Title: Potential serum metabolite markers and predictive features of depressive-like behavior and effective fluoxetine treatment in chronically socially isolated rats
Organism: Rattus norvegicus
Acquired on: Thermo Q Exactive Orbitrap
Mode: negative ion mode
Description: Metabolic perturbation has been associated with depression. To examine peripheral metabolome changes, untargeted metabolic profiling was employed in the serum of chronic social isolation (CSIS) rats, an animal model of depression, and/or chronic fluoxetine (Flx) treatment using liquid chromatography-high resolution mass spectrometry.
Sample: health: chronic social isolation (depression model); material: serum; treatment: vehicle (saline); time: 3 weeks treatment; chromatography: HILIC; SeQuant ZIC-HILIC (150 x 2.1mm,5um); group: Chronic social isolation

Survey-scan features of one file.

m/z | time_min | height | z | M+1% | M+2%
162.9834 | 10.27 | 4.2e4 | - | - | -
126.0209 | 10.27 | 4.1e4 | - | - | -
588.3305 | 10.27 | 3.5e4 | - | - | -
157.9323 | 10.27 | 3.3e4 | - | - | -
172.0262 | 10.27 | 2.8e4 | - | - | -
142.9452 | 10.27 | 2.6e4 | - | - | -
362.8753 | 10.27 | 2.6e4 | - | - | -
129.9375 | 10.27 | 2.5e4 | - | - | -
80.9752 | 10.27 | 2.5e4 | - | - | -
180.9740 | 10.27 | 2.5e4 | - | - | -
191.0569 | 10.27 | 2.3e4 | - | - | -
344.9545 | 10.27 | 2.2e4 | - | - | -
161.0101 | 10.27 | 2.1e4 | - | - | -
118.9054 | 10.33 | 1.7e5 | - | - | -
140.9873 | 10.33 | 1.1e5 | - | - | -
157.8732 | 10.33 | 1.0e5 | - | - | -
92.9286 | 10.33 | 7.4e4 | - | - | -
94.9258 | 10.33 | 5.2e4 | - | - | -
120.9025 | 10.33 | 4.8e4 | - | - | -
126.8823 | 10.33 | 4.7e4 | - | - | -
170.8719 | 10.33 | 3.7e4 | - | - | -
156.0677 | 10.33 | 2.1e4 | - | - | -
134.0007 | 10.33 | 2.0e4 | - | - | -
109.0420 | 10.33 | 1.6e4 | - | - | -
94.9728 | 10.33 | 1.6e4 | - | - | -
187.0427 | 10.33 | 1.5e4 | - | - | -
94.0055 | 10.33 | 1.5e4 | - | - | -
118.0173 | 10.33 | 1.5e4 | - | - | -
187.8617 | 10.38 | 3.8e5 | - | - | -
189.8588 | 10.38 | 2.4e5 | - | - | -
155.8753 | 10.38 | 2.2e5 | - | - | -
158.8477 | 10.38 | 1.3e5 | - | - | -
141.8691 | 10.38 | 1.1e5 | - | - | -
143.8662 | 10.38 | 8.9e4 | - | - | -
159.8797 | 10.38 | 8.5e4 | - | - | -
166.8341 | 10.38 | 7.2e4 | - | - | -
130.0521 | 10.38 | 6.6e4 | - | - | -
161.8768 | 10.38 | 5.0e4 | - | - | -
191.8559 | 10.38 | 4.1e4 | - | - | -
146.9842 | 10.38 | 2.6e4 | - | - | -
174.0416 | 10.38 | 2.4e4 | - | - | -
221.9033 | 10.38 | 2.3e4 | - | - | -
180.8795 | 10.38 | 1.9e4 | - | - | -
69.0094 | 10.38 | 1.5e4 | - | - | -
115.0162 | 10.38 | 1.4e4 | - | - | -
233.1549 | 10.38 | 1.3e4 | - | - | -
118.0061 | 10.38 | 1.2e4 | - | - | -
82.9546 | 10.44 | 4.5e5 | - | - | -
190.9292 | 10.44 | 4.5e5 | - | - | -
134.8663 | 10.44 | 4.5e5 | - | - | -
89.0281 | 10.44 | 3.4e5 | - | - | -
136.8644 | 10.44 | 1.8e5 | - | - | -
100.9471 | 10.44 | 1.5e5 | - | - | -
192.9893 | 10.44 | 9.1e4 | - | - | -
208.9351 | 10.44 | 8.3e4 | - | - | -
170.8341 | 10.44 | 7.7e4 | - | - | -
347.0749 | 10.44 | 4.7e4 | - | - | -
159.8704 | 10.44 | 3.8e4 | - | - | -
248.9219 | 10.44 | 3.3e4 | - | - | -
218.9637 | 10.44 | 3.2e4 | - | - | -
138.8613 | 10.44 | 3.1e4 | - | - | -
210.9321 | 10.44 | 3.0e4 | - | - | -
175.9427 | 10.44 | 1.8e4 | - | - | -
232.9250 | 10.44 | 1.7e4 | - | - | -
263.0175 | 10.44 | 1.6e4 | - | - | -
197.0228 | 10.44 | 1.5e4 | - | - | -
267.9528 | 10.44 | 1.4e4 | - | - | -
145.0881 | 10.44 | 1.1e4 | - | - | -
171.1036 | 10.44 | 1.1e4 | - | - | -
78.9192 | 10.44 | 1.0e4 | - | - | -
112.0529 | 10.44 | 8.7e3 | - | - | -
98.9500 | 10.49 | 4.4e5 | - | - | -
187.9426 | 10.49 | 3.0e5 | - | - | -
132.0678 | 10.49 | 2.8e5 | - | - | -
86.0002 | 10.49 | 2.8e5 | - | - | -
146.9398 | 10.49 | 2.0e5 | - | - | -
232.9315 | 10.49 | 2.0e5 | 1 | 21 | -
255.8222 | 10.49 | 1.7e5 | - | - | -
233.9303 | 10.49 | 1.3e5 | - | - | -
84.9517 | 10.49 | 1.2e5 | - | - | -
192.9294 | 10.49 | 1.2e5 | - | - | -
229.9373 | 10.49 | 1.2e5 | - | - | -
189.9324 | 10.49 | 7.5e4 | - | - | -
83.0255 | 10.49 | 7.4e4 | - | - | -
146.9245 | 10.49 | 7.1e4 | - | - | -
194.9249 | 10.49 | 6.5e4 | - | - | -
168.8372 | 10.49 | 5.7e4 | - | - | -
102.9499 | 10.49 | 5.2e4 | - | - | -
203.9372 | 10.49 | 4.7e4 | - | - | -
141.0204 | 10.49 | 4.2e4 | - | - | -
96.9611 | 10.49 | 4.0e4 | - | - | -
197.8086 | 10.49 | 3.9e4 | - | - | -
145.9428 | 10.49 | 3.0e4 | - | - | -
172.8309 | 10.49 | 3.0e4 | - | - | -
235.9536 | 10.49 | 2.9e4 | - | - | -
188.9426 | 10.49 | 2.9e4 | - | - | -
211.1093 | 10.49 | 1.8e4 | - | - | -
148.9921 | 10.49 | 1.7e4 | - | - | -
302.1356 | 10.49 | 1.6e4 | - | - | -
229.1196 | 10.49 | 1.5e4 | - | - | -
191.9946 | 10.49 | 1.0e4 | - | - | -
134.8959 | 10.55 | 4.4e5 | - | - | -
99.9267 | 10.55 | 3.6e5 | - | - | -
171.9478 | 10.55 | 2.4e5 | - | - | -
289.9734 | 10.55 | 2.2e5 | - | - | -
173.9633 | 10.55 | 1.6e5 | - | - | -
146.9671 | 10.55 | 1.3e5 | - | - | -
220.0079 | 10.55 | 1.2e5 | - | - | -
194.9064 | 10.55 | 1.1e5 | - | - | -
157.0127 | 10.55 | 1.0e5 | - | - | -
117.9300 | 10.55 | 9.5e4 | - | - | -
188.9502 | 10.55 | 9.0e4 | - | - | -
101.9347 | 10.55 | 8.0e4 | - | - | -
229.9527 | 10.55 | 7.0e4 | - | - | -
145.9247 | 10.55 | 5.6e4 | - | - | -
172.9586 | 10.55 | 5.5e4 | - | - | -
278.1244 | 10.55 | 5.5e4 | - | - | -
135.9721 | 10.55 | 4.5e4 | - | - | -
128.9299 | 10.55 | 3.3e4 | - | - | -
254.0347 | 10.55 | 3.2e4 | - | - | -
138.0319 | 10.55 | 3.1e4 | - | - | -
114.9354 | 10.55 | 3.1e4 | - | - | -
154.9485 | 10.55 | 2.7e4 | - | - | -
172.9478 | 10.55 | 2.1e4 | - | - | -
111.0214 | 10.60 | 1.5e5 | - | - | -
155.9530 | 10.60 | 1.0e5 | - | - | -
66.0097 | 10.60 | 1.0e5 | - | - | -
303.0835 | 10.60 | 7.7e4 | - | - | -
244.9681 | 10.60 | 7.4e4 | - | - | -
116.9222 | 10.60 | 5.7e4 | - | - | -
203.0179 | 10.60 | 3.1e4 | - | - | -
148.9198 | 10.60 | 3.1e4 | - | - | -
174.9569 | 10.60 | 2.6e4 | - | - | -
183.0054 | 10.60 | 1.9e4 | - | - | -
275.9576 | 10.60 | 1.5e4 | - | - | -
216.8541 | 10.60 | 9.6e3 | - | - | -
95.9769 | 10.66 | 1.0e5 | - | - | -
245.1142 | 10.66 | 7.9e4 | - | - | -
201.0388 | 10.66 | 3.9e4 | - | - | -
264.9341 | 10.66 | 1.6e4 | - | - | -
300.0390 | 10.66 | 1.4e4 | - | - | -
217.1197 | 10.71 | 4.7e4 | - | - | -
541.9486 | 10.77 | 4.5e5 | - | - | -
374.0261 | 10.77 | 4.3e5 | - | - | -
625.9102 | 10.77 | 3.5e5 | - | - | -
709.8717 | 10.77 | 1.7e5 | - | - | -
793.8344 | 10.77 | 1.1e5 | - | - | -
89.0035 | 10.77 | 3.6e4 | - | - | -
126.0322 | 10.77 | 2.1e4 | - | - | -
110.0261 | 10.77 | 1.7e4 | - | - | -
194.0828 | 10.77 | 1.6e4 | - | - | -
75.9666 | 10.77 | 9.9e3 | - | - | -
552.7625 | 10.82 | 4.0e5 | - | - | -
468.8007 | 10.82 | 3.2e5 | - | - | -
636.7246 | 10.82 | 3.0e5 | - | - | -
71.0139 | 10.82 | 2.5e5 | - | - | -
720.6864 | 10.82 | 2.4e5 | - | - | -
884.6123 | 10.82 | 2.3e5 | - | - | -
118.9320 | 10.82 | 1.9e5 | - | - | -
364.8695 | 10.82 | 1.5e5 | - | - | -
340.9083 | 10.82 | 1.2e5 | - | - | -
448.8310 | 10.82 | 1.2e5 | - | - | -
424.8697 | 10.82 | 1.1e5 | - | - | -
532.7923 | 10.82 | 9.9e4 | - | - | -
508.8313 | 10.82 | 8.3e4 | - | - | -
256.9471 | 10.82 | 7.4e4 | - | - | -
142.9764 | 10.82 | 7.1e4 | - | - | -
616.7543 | 10.82 | 6.5e4 | - | - | -
286.8534 | 10.82 | 6.4e4 | - | - | -
120.9291 | 10.82 | 5.8e4 | - | - | -
592.7929 | 10.82 | 5.4e4 | - | - | -
145.9508 | 10.82 | 4.8e4 | - | - | -
132.9631 | 10.82 | 4.1e4 | - | - | -
454.7762 | 10.82 | 4.0e4 | - | - | -
456.7735 | 10.82 | 3.9e4 | - | - | -
170.9712 | 10.82 | 3.6e4 | - | - | -
534.7910 | 10.82 | 3.5e4 | - | - | -
618.7527 | 10.82 | 3.4e4 | - | - | -
784.6773 | 10.82 | 3.2e4 | - | - | -
366.8675 | 10.82 | 3.1e4 | - | - | -
702.7143 | 10.82 | 3.1e4 | - | - | -
187.0731 | 10.82 | 2.9e4 | - | - | -
309.0225 | 10.82 | 2.3e4 | - | - | -
622.6996 | 10.82 | 2.2e4 | - | - | -
215.0104 | 10.82 | 1.6e4 | - | - | -
110.0010 | 10.82 | 1.4e4 | - | - | -
280.9083 | 10.88 | 1.4e5 | - | - | -
442.8124 | 10.88 | 6.0e4 | - | - | -
129.0015 | 10.88 | 5.0e4 | - | - | -
450.8291 | 10.88 | 5.0e4 | - | - | -
128.9716 | 10.88 | 4.8e4 | - | - | -
700.7169 | 10.88 | 4.8e4 | - | - | -
218.9916 | 10.88 | 4.3e4 | - | - | -
84.9697 | 10.88 | 3.5e4 | - | - | -
358.8510 | 10.88 | 3.3e4 | - | - | -
786.6759 | 10.88 | 2.9e4 | - | - | -
282.9065 | 10.88 | 2.2e4 | - | - | -
150.9926 | 10.88 | 1.3e4 | - | - | -
112.0054 | 10.88 | 1.2e4 | - | - | -
115.0526 | 10.93 | 1.2e5 | - | - | -
176.0725 | 10.93 | 9.3e4 | - | - | -
196.9475 | 10.93 | 6.8e4 | - | - | -
187.1096 | 10.99 | 2.7e5 | - | - | -
697.3107 | 10.99 | 9.6e4 | 2 | 103 | -
132.0678 | 10.99 | 8.1e4 | - | - | -
269.0876 | 11.04 | 2.6e5 | - | - | -
190.9292 | 11.04 | 2.5e5 | - | - | -
157.0127 | 11.04 | 1.6e5 | - | - | -
86.0002 | 11.04 | 1.6e5 | - | - | -
155.8752 | 11.04 | 1.1e5 | - | - | -
146.9398 | 11.04 | 1.1e5 | - | - | -
66.0097 | 11.04 | 7.3e4 | - | - | -
273.1457 | 11.04 | 1.7e4 | - | - | -
186.0891 | 11.10 | 2.1e5 | - | - | -
132.8691 | 11.10 | 1.7e5 | - | - | -
134.8663 | 11.10 | 1.1e5 | - | - | -
98.9500 | 11.10 | 9.5e4 | - | - | -
136.8642 | 11.10 | 5.5e4 | - | - | -
145.0628 | 11.10 | 3.5e4 | - | - | -
100.9471 | 11.10 | 2.9e4 | - | - | -
220.0078 | 11.10 | 2.1e4 | - | - | -
124.0145 | 11.15 | 4.0e5 | - | - | -
286.9777 | 11.15 | 3.6e5 | - | - | -
207.9691 | 11.15 | 2.0e5 | - | - | -
243.9680 | 11.15 | 1.2e5 | - | - | -
221.0126 | 11.15 | 8.3e4 | - | - | -
125.0056 | 11.20 | 4.5e5 | - | - | -
133.0153 | 11.20 | 3.4e5 | 1 | 8 | -
66.0097 | 11.20 | 9.9e4 | - | - | -
159.0785 | 11.20 | 5.7e4 | - | - | -
89.0332 | 11.20 | 4.4e4 | - | - | -
135.9720 | 11.20 | 3.3e4 | - | - | -
173.9633 | 11.20 | 2.9e4 | - | - | -
564.3306 | 11.20 | 2.2e4 | - | - | -
245.0527 | 11.20 | 2.1e4 | - | - | -
115.0163 | 11.20 | 1.6e4 | - | - | -
117.0207 | 11.26 | 2.7e5 | - | - | -
160.0625 | 11.26 | 2.7e5 | - | - | -
71.0139 | 11.26 | 2.4e5 | - | - | -
147.0311 | 11.26 | 2.2e5 | - | - | -
187.9426 | 11.26 | 1.4e5 | - | - | -
304.0707 | 11.26 | 9.9e4 | - | - | -
232.9314 | 11.26 | 7.2e4 | - | - | -
171.9479 | 11.26 | 6.1e4 | - | - | -
229.9373 | 11.26 | 4.8e4 | - | - | -
148.9922 | 11.26 | 4.3e4 | - | - | -
159.0674 | 11.26 | 4.2e4 | - | - | -
82.9545 | 11.26 | 4.0e4 | - | - | -
89.0303 | 11.26 | 3.9e4 | - | - | -
203.9372 | 11.26 | 3.7e4 | - | - | -
115.0049 | 11.26 | 3.6e4 | - | - | -
390.8701 | 11.26 | 3.4e4 | - | - | -
142.0519 | 11.26 | 3.4e4 | - | - | -
186.9348 | 11.26 | 3.0e4 | - | - | -
89.0318 | 11.26 | 2.9e4 | - | - | -
154.9485 | 11.26 | 2.9e4 | - | - | -
172.9586 | 11.26 | 2.8e4 | - | - | -
98.0257 | 11.26 | 2.4e4 | - | - | -
155.9530 | 11.26 | 2.3e4 | - | - | -
362.8755 | 11.26 | 2.3e4 | - | - | -
100.0049 | 11.26 | 2.0e4 | - | - | -
69.0094 | 11.26 | 2.0e4 | - | - | -
82.9464 | 11.26 | 1.9e4 | - | - | -
218.9638 | 11.26 | 1.4e4 | - | - | -
153.0316 | 11.26 | 1.2e4 | - | - | -
258.9788 | 11.31 | 4.5e5 | - | - | -
126.9371 | 11.31 | 4.1e5 | - | - | -
72.0091 | 11.31 | 3.8e5 | - | - | -
265.0474 | 11.31 | 3.6e5 | - | - | -
105.0205 | 11.31 | 3.2e5 | - | - | -
129.0570 | 11.31 | 3.0e5 | - | - | -
128.9342 | 11.31 | 2.7e5 | - | - | -
274.9738 | 11.31 | 2.5e5 | - | - | -
202.0131 | 11.31 | 1.9e5 | - | - | -
142.0884 | 11.31 | 1.8e5 | - | - | -
215.0335 | 11.31 | 1.4e5 | - | - | -
233.9710 | 11.31 | 1.1e5 | - | - | -
230.9971 | 11.31 | 1.1e5 | - | - | -
293.1758 | 11.31 | 1.0e5 | - | - | -
145.0517 | 11.31 | 1.0e5 | - | - | -
83.0255 | 11.31 | 8.9e4 | - | - | -
116.9086 | 11.31 | 8.9e4 | - | - | -
221.0065 | 11.31 | 7.2e4 | - | - | -
144.0313 | 11.31 | 7.2e4 | - | - | -
191.0496 | 11.31 | 6.7e4 | - | - | -
96.0099 | 11.31 | 5.3e4 | - | - | -
133.0517 | 11.31 | 4.9e4 | - | - | -
116.0366 | 11.31 | 4.7e4 | - | - | -
126.0209 | 11.31 | 4.5e4 | - | - | -
191.0569 | 11.31 | 4.5e4 | - | - | -
140.9873 | 11.31 | 4.1e4 | - | - | -
138.0320 | 11.31 | 3.8e4 | - | - | -
120.9024 | 11.31 | 3.7e4 | - | - | -
138.0208 | 11.31 | 3.6e4 | - | - | -
162.9834 | 11.31 | 3.1e4 | - | - | -
187.0983 | 11.31 | 3.1e4 | - | - | -
233.9303 | 11.31 | 3.1e4 | - | - | -
163.0622 | 11.31 | 2.5e4 | - | - | -
140.0365 | 11.31 | 2.5e4 | - | - | -
80.9752 | 11.31 | 1.8e4 | - | - | -
102.0207 | 11.31 | 1.6e4 | - | - | -
95.0146 | 11.31 | 1.4e4 | - | - | -
233.1548 | 11.31 | 1.3e4 | - | - | -
101.0254 | 11.37 | 3.7e5 | - | - | -
227.0663 | 11.37 | 4.7e4 | - | - | -
102.9499 | 11.37 | 2.8e4 | - | - | -
224.0780 | 11.37 | 2.5e4 | - | - | -
183.0054 | 11.37 | 1.7e4 | - | - | -
118.0062 | 11.37 | 1.3e4 | - | - | -
112.0530 | 11.42 | 3.5e5 | - | - | -
241.0809 | 11.42 | 3.4e5 | - | - | -
80.5439 | 11.53 | 3.9e5 | - | - | -
112.9746 | 11.53 | 1.2e5 | - | - | -
112.9984 | 11.53 | 1.1e5 | - | - | -
238.9319 | 11.53 | 8.3e4 | - | - | -
738.8884 | 11.59 | 4.6e5 | - | - | -
292.9867 | 11.59 | 3.8e5 | - | - | -
360.9742 | 11.59 | 3.7e5 | - | - | -
224.9997 | 11.59 | 3.4e5 | - | - | -
806.8759 | 11.59 | 3.1e5 | - | - | -
127.0025 | 11.59 | 2.9e5 | - | - | -
84.9912 | 11.59 | 2.9e5 | - | - | -
102.9580 | 11.59 | 2.8e5 | - | - | -
262.9760 | 11.59 | 2.4e5 | - | - | -
894.8421 | 11.59 | 2.3e5 | - | - | -
564.9367 | 11.59 | 2.1e5 | - | - | -
867.8563 | 11.59 | 2.0e5 | - | - | -
833.8624 | 11.59 | 1.7e5 | - | - | -
79.2387 | 11.59 | 1.6e5 | - | - | -
84.3216 | 11.59 | 1.6e5 | - | - | -
698.3888 | 11.59 | 1.6e5 | - | - | -
62.2412 | 11.59 | 1.6e5 | - | - | -
746.8863 | 11.59 | 1.4e5 | - | - | -
69.2124 | 11.59 | 1.4e5 | - | - | -
664.3948 | 11.59 | 1.4e5 | 2 | 53 | -
91.9742 | 11.59 | 1.4e5 | - | - | -
700.9118 | 11.59 | 1.4e5 | - | - | -
96.2363 | 11.59 | 1.3e5 | - | - | -
72.9885 | 11.59 | 1.2e5 | - | - | -
644.9048 | 11.59 | 1.2e5 | - | - | -
442.8941 | 11.59 | 1.1e5 | - | - | -
768.9001 | 11.59 | 1.1e5 | - | - | -
555.4067 | 11.59 | 1.1e5 | - | - | -
130.2307 | 11.59 | 9.8e4 | - | - | -
510.8811 | 11.59 | 8.7e4 | - | - | -
154.9973 | 11.59 | 7.3e4 | - | - | -
89.0026 | 11.59 | 6.1e4 | - | - | -
170.9452 | 11.59 | 4.2e4 | - | - | -
589.3992 | 11.64 | 4.4e5 | - | - | -
316.9284 | 11.64 | 3.0e5 | - | - | -
496.9490 | 11.64 | 2.7e5 | - | - | -
428.9612 | 11.64 | 2.5e5 | - | - | -
384.9558 | 11.64 | 2.0e5 | - | - | -
595.9050 | 11.64 | 2.0e5 | - | - | -
712.8925 | 11.64 | 1.7e5 | - | - | -
112.9784 | 11.64 | 1.6e5 | - | - | -
65.4343 | 11.64 | 1.5e5 | - | - | -
800.3701 | 11.64 | 1.4e5 | - | - | -
678.8993 | 11.64 | 1.4e5 | - | - | -
374.9064 | 11.64 | 1.3e5 | - | - | -
732.3833 | 11.64 | 1.1e5 | - | - | -
780.8808 | 11.64 | 1.1e5 | - | - | -
306.9189 | 11.64 | 1.1e5 | - | - | -
95.6534 | 11.64 | 9.7e4 | - | - | -
68.9952 | 11.64 | 9.6e4 | - | - | -
164.2243 | 11.64 | 7.2e4 | - | - | -
630.4015 | 11.64 | 6.9e4 | - | - | -
698.8893 | 11.64 | 5.9e4 | - | - | -
258.9156 | 11.64 | 5.8e4 | - | - | -
308.9161 | 11.64 | 4.9e4 | - | - | -
89.0159 | 11.64 | 4.5e4 | - | - | -
333.9381 | 11.64 | 4.4e4 | - | - | -
632.9245 | 11.70 | 2.1e5 | - | - | -
104.9550 | 11.70 | 8.8e4 | - | - | -
714.8437 | 11.70 | 4.9e4 | - | - | -
102.0572 | 11.75 | 2.1e5 | - | - | -
316.9631 | 11.75 | 1.7e5 | - | - | -
194.9892 | 11.75 | 1.1e5 | - | - | -
209.0672 | 11.75 | 1.0e5 | - | - | -
814.8735 | 11.75 | 6.9e4 | - | - | -
108.0079 | 11.75 | 6.1e4 | - | - | -
144.0466 | 11.75 | 5.3e4 | - | - | -
171.0284 | 11.75 | 3.9e4 | - | - | -
113.0188 | 11.80 | 2.4e5 | - | - | -
68.9953 | 11.80 | 9.7e4 | - | - | -
455.1017 | 11.80 | 6.0e4 | - | - | -
578.8687 | 11.86 | 7.8e4 | - | - | -
130.0885 | 11.86 | 7.6e4 | - | - | -
89.0473 | 11.86 | 6.2e4 | - | - | -
163.0259 | 11.86 | 5.3e4 | - | - | -
293.0490 | 11.91 | 9.3e4 | - | - | -
85.0299 | 11.91 | 2.9e4 | - | - | -
219.0150 | 11.91 | 2.4e4 | - | - | -
189.0889 | 11.97 | 2.3e5 | - | - | -
125.0192 | 11.97 | 2.0e5 | - | - | -
86.0001 | 11.97 | 1.7e5 | - | - | -
393.0503 | 11.97 | 1.0e5 | - | - | -
89.0033 | 11.97 | 4.8e4 | - | - | -
263.0382 | 11.97 | 4.3e4 | - | - | -
89.0139 | 11.97 | 2.8e4 | - | - | -
